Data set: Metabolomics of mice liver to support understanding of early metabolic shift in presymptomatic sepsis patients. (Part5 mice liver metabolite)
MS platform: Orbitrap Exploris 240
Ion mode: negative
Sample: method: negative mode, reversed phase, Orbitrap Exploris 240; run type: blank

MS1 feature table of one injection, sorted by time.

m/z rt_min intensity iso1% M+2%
204.897 12.39 3.1e4 - -
406.862 12.40 1.0e5 - -
175.962 12.40 8.7e4 - -
527.807 12.40 7.5e4 - -
262.858 12.40 6.8e4 - -
350.858 12.40 6.2e4 - -
251.915 12.40 4.7e4 - -
489.826 12.40 4.5e4 - -
464.164 12.40 4.5e4 - -
178.961 12.40 4.2e4 - -
657.716 12.40 3.4e4 - -
679.704 12.40 3.4e4 - -
225.890 12.40 2.7e4 - -
522.776 12.41 4.5e4 - -
186.853 12.41 3.3e4 - -
454.135 12.41 3.1e4 - -
722.793 12.41 3.1e4 - -
297.925 12.42 4.4e4 - -
468.816 12.42 4.3e4 - -
141.936 12.42 4.1e4 - -
860.677 12.42 3.8e4 - -
119.033 12.42 3.7e4 - -
539.825 12.42 3.5e4 - -
189.940 12.42 3.4e4 - -
186.934 12.42 3.2e4 - -
193.997 12.42 2.9e4 - -
330.886 12.42 2.9e4 - -
132.960 12.42 2.7e4 - -
233.890 12.44 3.6e4 - -
220.945 12.44 3.3e4 - -
414.851 12.44 3.2e4 - -
176.949 12.45 5.2e4 - -
305.870 12.45 3.9e4 - -
517.779 12.45 3.7e4 - -
384.874 12.45 3.7e4 - -
100.953 12.45 3.4e4 - -
130.940 12.45 2.7e4 - -
611.717 12.46 3.9e4 - -
147.939 12.46 3.1e4 - -
172.894 12.46 3.0e4 - -
324.908 12.46 3.0e4 - -
553.876 12.46 2.8e4 - -
336.879 12.46 2.7e4 - -
418.846 12.47 4.6e4 - -
725.738 12.47 3.1e4 - -
187.873 12.47 2.5e4 - -
624.804 12.47 2.5e4 - -
343.893 12.48 3.3e4 - -
617.767 12.49 3.5e4 - -
209.929 12.49 3.0e4 - -
260.902 12.49 3.0e4 - -
321.872 12.49 2.6e4 - -
402.851 12.49 2.6e4 - -
538.801 12.49 2.5e4 - -
191.946 12.50 3.5e4 - -
168.836 12.50 3.4e4 - -
372.901 12.51 3.5e4 - -
123.911 12.51 2.6e4 - -
116.907 12.51 2.5e4 - -
312.837 12.52 5.1e4 - -
182.902 12.52 4.1e4 - -
319.890 12.52 3.2e4 - -
493.819 12.52 2.6e4 - -
454.134 12.52 2.6e4 - -
353.849 12.53 7.2e4 - -
619.767 12.53 4.5e4 - -
325.907 12.53 4.4e4 - -
557.871 12.53 3.8e4 - -
209.919 12.53 3.8e4 - -
790.694 12.53 3.7e4 - -
159.008 12.53 3.5e4 - -
155.897 12.53 3.3e4 - -
738.767 12.55 5.1e4 - -
278.890 12.55 3.6e4 - -
236.920 12.55 3.3e4 - -
234.932 12.55 2.9e4 - -
350.858 12.56 6.3e4 - -
136.906 12.56 5.1e4 - -
86.947 12.56 5.0e4 - -
216.870 12.56 4.2e4 - -
188.888 12.56 3.9e4 - -
146.884 12.56 3.9e4 - -
468.816 12.56 3.8e4 - -
138.899 12.56 3.6e4 - -
173.876 12.56 3.6e4 - -
191.937 12.56 3.2e4 - -
344.864 12.56 3.1e4 - -
421.843 12.56 3.0e4 - -
215.862 12.56 2.7e4 - -
369.877 12.56 2.6e4 - -
250.884 12.57 4.5e4 - -
308.864 12.57 4.3e4 - -
474.781 12.57 4.1e4 - -
433.871 12.57 3.8e4 - -
654.720 12.57 3.2e4 - -
154.974 12.58 3.1e4 - -
463.890 12.59 4.3e4 - -
482.811 12.59 3.6e4 - -
679.705 12.59 2.7e4 - -
189.940 12.59 2.2e4 - -
271.874 12.60 3.8e4 - -
193.997 12.60 3.8e4 - -
330.899 12.60 3.6e4 - -
214.880 12.60 2.8e4 - -
417.849 12.61 3.8e4 - -
418.846 12.61 3.5e4 - -
367.877 12.61 2.5e4 - -
464.879 12.61 2.4e4 - -
102.934 12.62 9.5e4 - -
257.920 12.62 4.7e4 - -
238.858 12.62 2.9e4 - -
541.823 12.63 3.3e4 - -
407.879 12.63 3.2e4 - -
582.881 12.63 3.1e4 - -
778.711 12.63 2.9e4 - -
284.877 12.63 2.8e4 - -
624.755 12.64 4.3e4 - -
171.947 12.64 3.9e4 - -
455.786 12.64 3.7e4 - -
355.849 12.64 2.6e4 - -
372.901 12.65 3.9e4 - -
579.812 12.65 3.6e4 - -
517.779 12.65 3.5e4 - -
138.899 12.65 3.2e4 - -
324.908 12.65 2.9e4 - -
404.954 12.65 2.8e4 - -
533.807 12.65 2.6e4 - -
102.934 12.67 5.8e4 - -
235.827 12.67 3.5e4 - -
131.935 12.67 2.9e4 - -
218.868 12.67 2.8e4 - -
146.943 12.67 2.8e4 - -
299.824 12.67 2.5e4 - -
480.811 12.68 5.4e4 - -
754.740 12.68 5.3e4 - -
318.798 12.68 4.5e4 - -
117.000 12.68 3.7e4 - -
147.942 12.68 3.3e4 - -
136.872 12.68 3.1e4 - -
348.839 12.68 3.1e4 - -
482.811 12.68 3.1e4 - -
186.853 12.68 2.7e4 - -
343.893 12.68 2.6e4 - -
349.903 12.69 3.8e4 - -
557.871 12.69 3.6e4 - -
131.944 12.69 3.0e4 - -
748.724 12.69 2.8e4 - -
294.880 12.70 4.3e4 - -
544.818 12.70 3.8e4 - -
166.994 12.70 3.7e4 - -
172.894 12.70 3.7e4 - -
319.889 12.70 2.9e4 - -
426.828 12.70 2.8e4 - -
246.908 12.70 2.7e4 - -
553.875 12.70 2.7e4 - -
722.793 12.70 2.6e4 - -
260.917 12.71 4.5e4 - -
141.936 12.71 3.8e4 - -
433.871 12.71 3.2e4 - -
159.008 12.71 3.0e4 - -
604.792 12.72 4.9e4 - -
612.747 12.72 2.6e4 - -
324.846 12.72 2.5e4 - -
432.182 12.73 4.3e4 - -
86.947 12.73 3.5e4 - -
624.755 12.73 3.3e4 - -
154.974 12.73 3.2e4 - -
398.887 12.73 2.9e4 - -
538.826 12.73 2.8e4 - -
556.791 12.73 2.7e4 - -
679.704 12.73 2.6e4 - -
157.863 12.74 3.9e4 - -
187.098 12.74 2.8e4 - -
209.928 12.74 2.6e4 - -
195.855 12.75 3.0e4 - -
690.749 12.75 3.0e4 - -
321.872 12.75 2.8e4 - -
561.865 12.76 3.5e4 - -
204.974 12.76 3.3e4 - -
292.883 12.76 2.9e4 - -
462.878 12.77 7.3e4 - -
417.849 12.77 4.0e4 - -
330.899 12.77 3.5e4 - -
102.934 12.79 7.9e4 - -
236.879 12.79 3.3e4 - -
518.832 12.80 4.8e4 - -
202.929 12.80 3.0e4 - -
100.953 12.80 2.8e4 - -
129.933 12.80 2.6e4 - -
184.890 12.81 4.6e4 - -
525.772 12.81 3.2e4 - -
314.848 12.81 3.0e4 - -
155.897 12.81 2.8e4 - -
221.843 12.81 2.6e4 - -
130.940 12.81 2.5e4 - -
199.894 12.81 2.4e4 - -
209.919 12.82 5.8e4 - -
384.874 12.82 4.9e4 - -
101.981 12.82 3.9e4 - -
519.778 12.82 3.8e4 - -
